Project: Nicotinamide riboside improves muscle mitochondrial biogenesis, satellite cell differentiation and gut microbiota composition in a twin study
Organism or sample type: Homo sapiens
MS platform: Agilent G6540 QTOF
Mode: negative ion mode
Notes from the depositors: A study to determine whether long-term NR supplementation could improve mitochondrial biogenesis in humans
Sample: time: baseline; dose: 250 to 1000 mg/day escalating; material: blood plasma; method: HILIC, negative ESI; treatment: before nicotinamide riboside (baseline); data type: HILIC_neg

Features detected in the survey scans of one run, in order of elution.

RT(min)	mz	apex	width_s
1.47	669.002	1.4e3	14
1.47	430.996	1.4e3	46
1.47	424.993	1.3e3	34
1.47	542.998	1.3e3	33
1.47	446.996	1.2e3	17
1.47	230.987	1.2e3	9
1.47	286.988	1.1e3	6
1.47	348.992	1.0e3	4
1.48	450.996	1.5e3	10
1.48	683.008	1.4e3	4
1.48	448.997	1.3e3	36
1.48	610.994	1.3e3	9
1.48	646.994	1.3e3	5
1.48	453.000	1.2e3	11
1.48	316.991	1.2e3	13
1.48	398.993	1.2e3	2
1.48	624.999	1.2e3	97
1.48	320.997	1.1e3	10
1.48	621.002	1.1e3	6
1.48	380.991	1.0e3	4
1.48	645.004	1.0e3	15
1.49	474.993	1.4e3	31
1.49	429.001	1.3e3	9
1.49	504.997	1.3e3	10
1.49	608.999	1.3e3	36
1.49	606.998	1.2e3	26
1.49	666.998	1.1e3	24
1.49	548.216	1.1e3	2
1.49	596.995	1.0e3	17
1.49	670.994	1.0e3	7
1.49	272.994	9.5e2	15
1.50	583.000	1.4e3	54
1.50	574.249	1.3e3	3
1.50	600.995	1.2e3	15
1.50	384.991	1.2e3	9
1.50	635.000	1.2e3	33
1.50	611.002	1.2e3	24
1.50	378.999	1.2e3	6
1.50	182.826	1.1e3	2
1.50	576.250	1.1e3	3
1.50	280.986	1.1e3	9
1.50	793.003	1.0e3	50
1.51	695.001	1.3e3	72
1.51	318.991	1.3e3	4
1.51	352.989	1.2e3	4
1.51	641.004	1.1e3	4
1.51	821.005	9.8e2	27
1.51	831.004	9.5e2	24
1.51	703.001	9.3e2	9
1.53	593.000	1.4e3	34
1.53	675.002	1.2e3	15
1.53	693.003	1.1e3	11
1.53	528.995	1.1e3	5
1.53	811.004	1.0e3	34
1.53	869.005	1.0e3	34
1.53	789.000	9.5e2	19
1.54	640.996	1.5e3	38
1.54	648.997	1.2e3	42
1.54	473.002	1.2e3	4
1.54	464.995	1.1e3	5
1.54	722.998	1.1e3	37
1.55	482.998	1.3e3	24
1.55	402.993	1.2e3	17
1.55	727.004	1.2e3	48
1.55	795.009	1.1e3	6
1.55	829.005	1.0e3	34
1.55	576.995	1.0e3	12
1.55	843.009	9.7e2	35
1.56	342.995	1.1e3	12
1.56	312.992	1.1e3	13
1.56	840.999	9.6e2	20
1.56	737.002	9.3e2	9
1.57	488.996	1.5e3	98
1.57	322.992	1.5e3	10
1.57	304.992	1.3e3	10
1.57	733.001	1.2e3	46
1.57	280.991	1.2e3	6
1.57	362.995	1.2e3	6
1.58	753.003	1.1e3	62
1.59	334.993	1.2e3	6
1.59	274.990	1.2e3	5
1.59	519.001	1.1e3	10
1.59	370.991	1.1e3	9
1.59	209.004	9.4e2	7
1.60	422.995	1.2e3	10
1.60	224.997	1.1e3	27
1.60	651.001	1.1e3	40
1.60	581.000	1.1e3	21
1.60	281.036	1.0e3	2
1.60	647.003	1.0e3	17
1.61	354.995	1.4e3	14
1.61	524.279	1.4e3	3
1.61	410.987	1.0e3	4
1.61	364.998	9.9e2	7
1.62	630.998	1.1e3	39
1.62	288.994	1.1e3	9
1.62	706.998	9.9e2	6
1.63	672.996	1.2e3	11
1.63	561.000	1.2e3	13
1.63	316.991	1.2e3	7
1.63	352.990	1.1e3	6
1.63	372.999	1.1e3	12
1.63	494.992	1.1e3	15
1.63	665.008	9.6e2	5
1.64	622.999	1.5e3	21
1.64	657.004	1.0e3	7
1.64	533.003	1.0e3	9
1.65	450.991	1.3e3	15
1.65	487.000	1.2e3	9
1.65	578.997	1.1e3	24
1.66	338.992	1.4e3	9
1.66	679.001	1.3e3	86
1.66	274.991	1.3e3	4
1.66	283.002	1.2e3	9
1.66	292.988	1.1e3	13
1.66	809.003	1.1e3	15
1.67	250.994	1.3e3	62
1.67	416.992	1.3e3	19
1.67	609.006	1.3e3	5
1.67	404.993	1.3e3	7
1.67	476.992	1.2e3	12
1.67	454.992	1.0e3	8
1.67	475.002	1.0e3	4
1.67	360.990	9.6e2	6
1.68	392.987	1.4e3	7
1.68	650.993	1.2e3	6
1.68	388.996	1.2e3	17
1.68	542.992	1.0e3	9
1.68	510.991	9.5e2	6
1.68	558.989	9.5e2	7
1.69	540.995	1.4e3	91
1.69	534.995	1.2e3	8
1.69	498.992	1.2e3	5
1.69	618.996	1.1e3	4
1.69	426.993	1.0e3	6
1.69	206.990	1.0e3	2
1.69	348.990	9.9e2	6
1.69	853.005	9.3e2	32
1.70	537.000	1.3e3	14
1.70	617.000	1.3e3	38
1.70	420.998	1.3e3	37
1.70	703.000	1.1e3	12
1.70	661.004	1.1e3	7
1.70	595.001	1.1e3	13
1.70	359.071	1.0e3	2
1.70	656.998	9.3e2	12
1.71	492.996	1.3e3	44
1.71	352.996	1.0e3	8
1.71	758.995	9.7e2	9
1.71	577.004	9.5e2	7
1.72	500.995	1.5e3	23
1.72	422.996	1.3e3	10
1.72	424.990	1.1e3	7
1.72	803.007	9.5e2	21
1.73	384.992	1.5e3	10
1.73	296.997	1.2e3	29
1.73	601.005	1.2e3	9
1.73	240.990	1.1e3	7
1.73	745.002	1.0e3	37
1.73	620.996	1.0e3	15
1.73	428.990	9.9e2	4
1.73	769.003	9.5e2	13
1.74	747.005	1.2e3	32
1.74	366.990	1.1e3	7
1.74	737.002	1.1e3	13
1.74	788.998	9.9e2	7
1.74	865.005	9.7e2	31
1.75	356.993	1.3e3	3
1.75	448.998	1.2e3	19
1.75	532.994	1.2e3	9
1.75	320.996	1.1e3	6
1.75	278.991	9.6e2	6
1.76	294.989	1.3e3	7
1.76	298.997	1.1e3	4
1.76	619.001	1.1e3	6
1.76	651.003	1.0e3	12
1.77	466.997	1.3e3	45
1.77	663.002	1.3e3	33
1.77	324.996	1.3e3	4
1.77	717.005	1.2e3	15
1.77	433.001	1.2e3	4
1.77	307.001	1.2e3	4
1.77	481.003	1.0e3	7
1.77	322.996	9.8e2	3
1.78	539.001	1.5e3	7
1.78	280.989	1.2e3	4
1.78	919.006	1.1e3	18
1.78	474.995	1.0e3	6
1.78	259.001	9.8e2	6
1.79	380.995	1.4e3	25
1.79	416.997	1.3e3	18
1.79	342.989	1.2e3	17
1.79	404.997	1.2e3	17
1.79	424.996	1.1e3	3
1.79	242.989	1.0e3	24
1.79	360.993	1.0e3	12
1.79	755.005	9.5e2	32
1.80	372.994	1.3e3	10
1.80	446.997	1.1e3	14
1.81	256.988	1.2e3	21
1.81	837.013	9.8e2	7
1.82	516.997	1.4e3	62
1.82	344.985	1.1e3	4
1.82	304.994	1.1e3	12
1.82	298.994	1.0e3	26
1.82	719.003	1.0e3	30
1.82	352.990	1.0e3	13
1.82	739.005	9.8e2	12
1.83	590.995	1.4e3	31
1.83	601.000	1.1e3	2
1.83	240.993	1.0e3	7
1.83	657.004	9.5e2	12
1.84	336.991	1.5e3	42
1.84	450.992	1.3e3	7
1.84	519.001	1.2e3	6
1.84	268.990	1.2e3	3
1.84	543.000	1.2e3	19
1.84	713.007	1.0e3	11
1.84	723.004	9.4e2	8
1.85	394.992	1.3e3	23
1.85	558.997	1.3e3	64
1.85	414.998	1.3e3	23
1.85	697.004	1.1e3	18
1.85	364.993	1.0e3	31
1.85	771.004	1.0e3	13
1.85	773.009	9.6e2	9
1.86	368.993	1.4e3	15
1.86	318.989	1.4e3	17
1.86	370.997	1.3e3	18
1.86	637.002	1.3e3	30
1.86	426.988	1.2e3	18
1.86	500.998	1.2e3	15
1.86	474.996	1.2e3	13
1.86	478.993	1.2e3	13
1.86	604.998	1.2e3	46
1.86	442.996	1.2e3	22
1.86	502.999	1.2e3	24
1.86	715.007	1.2e3	13
1.86	644.999	1.0e3	33
1.87	505.000	1.5e3	15
1.87	197.068	1.4e3	4
1.87	334.993	1.3e3	18
1.87	402.993	1.3e3	23
1.87	552.997	1.3e3	45
1.87	436.994	1.3e3	29
1.87	428.995	1.2e3	17
1.87	577.002	1.1e3	27
1.87	750.995	1.1e3	16
1.87	669.000	1.1e3	46
1.87	626.996	1.0e3	9
1.87	873.003	9.5e2	20
1.88	470.995	1.4e3	68
1.88	302.989	1.3e3	24
1.88	514.999	1.2e3	58
1.88	444.996	1.2e3	16
1.88	272.996	1.1e3	9
1.88	480.310	1.1e3	3
1.88	92.007	1.0e3	13
1.88	290.998	9.7e2	7
1.89	587.000	1.5e3	57
1.89	418.993	1.5e3	23
1.89	550.994	1.2e3	12
1.89	709.001	1.2e3	62
1.89	410.991	1.2e3	9
1.89	330.995	1.0e3	15
1.90	538.994	1.4e3	11
1.90	655.001	1.4e3	24
1.90	508.997	1.3e3	29
1.90	476.997	1.2e3	17
1.90	524.991	1.2e3	4
1.90	685.002	1.2e3	22
1.90	600.999	1.2e3	15
1.90	498.263	9.8e2	2
1.91	412.993	1.4e3	39
1.91	378.994	1.3e3	46
1.91	484.996	1.3e3	54
1.91	602.997	1.2e3	61
1.91	663.000	1.2e3	37
1.91	667.000	1.1e3	64
1.91	574.994	1.1e3	9
1.91	292.987	1.0e3	7
1.91	537.003	1.0e3	11
1.91	889.010	9.4e2	11
1.92	382.995	1.4e3	24
1.92	502.992	1.4e3	3
1.92	424.992	1.1e3	13
1.92	743.004	1.1e3	21
1.92	716.999	1.1e3	21
1.92	913.007	9.6e2	32
1.92	731.008	9.5e2	4
1.92	479.000	9.5e2	7
1.92	494.993	9.5e2	10
1.93	384.993	1.4e3	14
1.94	482.997	1.5e3	11
1.94	568.993	1.4e3	5
1.94	262.994	1.2e3	28
1.94	468.996	1.1e3	7
1.94	769.007	1.0e3	11
1.94	304.987	9.7e2	3
1.95	454.999	1.2e3	24
1.95	344.986	1.2e3	10
1.95	348.995	1.1e3	14
1.95	813.006	1.0e3	20
1.96	388.997	1.3e3	9
1.96	564.994	1.2e3	16
1.96	545.000	1.1e3	7
1.96	370.995	1.0e3	7
1.96	428.998	1.0e3	7
1.96	481.001	9.9e2	10
1.96	606.994	9.7e2	6
1.96	328.993	9.4e2	32
1.96	941.014	9.4e2	11
1.97	486.996	1.3e3	46
1.97	373.002	1.3e3	5
1.97	439.001	1.2e3	5
1.97	591.001	1.2e3	11
1.97	763.002	1.1e3	37
1.97	432.999	1.1e3	11
1.97	729.003	1.0e3	25
1.98	394.987	1.4e3	31
1.98	392.987	1.2e3	8
1.98	612.999	1.2e3	36
1.98	528.993	1.1e3	7
1.98	410.998	1.1e3	9
1.98	799.006	1.0e3	28
1.99	259.001	1.1e3	4
1.99	607.004	1.1e3	3
1.99	476.989	9.7e2	6
1.99	835.012	9.3e2	9
2.00	650.998	1.1e3	26
2.00	422.994	1.1e3	8
2.00	580.997	1.1e3	19
2.00	691.002	1.0e3	60
2.01	295.029	1.4e3	4
2.01	366.993	1.1e3	13
2.01	608.998	1.1e3	26
2.01	334.986	1.0e3	4
2.02	452.278	1.5e3	4
2.02	157.036	1.4e3	5
2.02	506.998	1.3e3	32
2.02	783.011	1.2e3	6
2.02	647.007	1.2e3	6
2.02	634.999	1.2e3	23
2.02	362.988	1.1e3	11
2.02	495.001	1.0e3	4
2.02	907.005	9.8e2	65
2.03	564.997	1.4e3	30
2.03	468.997	1.3e3	13
2.03	646.997	1.3e3	27
2.03	322.994	1.2e3	33
2.03	745.008	1.1e3	6
2.03	328.998	1.0e3	5
2.03	688.998	9.6e2	26
2.03	288.998	9.5e2	5
2.03	510.999	9.5e2	7
2.04	286.991	1.3e3	7
2.04	664.998	1.2e3	65
2.04	723.002	1.0e3	43
2.05	372.994	1.3e3	12
2.05	538.999	1.3e3	17
2.05	280.990	1.1e3	7
2.05	342.991	1.0e3	17
2.05	731.001	1.0e3	12
2.05	829.011	9.6e2	14
2.06	621.000	1.3e3	5
2.06	590.995	1.1e3	30
2.06	714.999	1.1e3	12
2.06	735.001	1.0e3	24
2.06	823.005	9.6e2	68
2.06	573.000	9.4e2	9
2.06	291.001	9.3e2	9
2.08	721.003	1.1e3	45
2.08	642.997	1.1e3	12
2.08	777.002	1.1e3	37
2.08	837.004	1.0e3	44
2.08	853.000	1.0e3	11
2.09	661.001	1.3e3	25
2.09	597.001	1.3e3	39
2.09	418.996	1.2e3	7
2.09	592.997	1.1e3	12
2.09	480.991	1.1e3	4
2.09	588.991	9.9e2	4
2.09	877.006	9.8e2	21
2.09	726.993	9.5e2	4
2.10	526.996	1.3e3	18
2.10	560.997	1.2e3	54
2.10	306.995	1.2e3	21
2.10	312.994	1.1e3	13
2.10	302.988	1.0e3	10
2.11	258.998	1.1e3	7
2.11	478.993	1.0e3	13
2.12	332.994	1.3e3	9
2.12	550.998	1.3e3	37
2.12	549.000	1.3e3	19
2.12	779.003	1.2e3	62
2.12	416.993	1.1e3	6
2.12	494.992	1.1e3	12
2.12	352.995	9.9e2	18
2.12	855.006	9.9e2	18
2.12	364.997	9.9e2	3
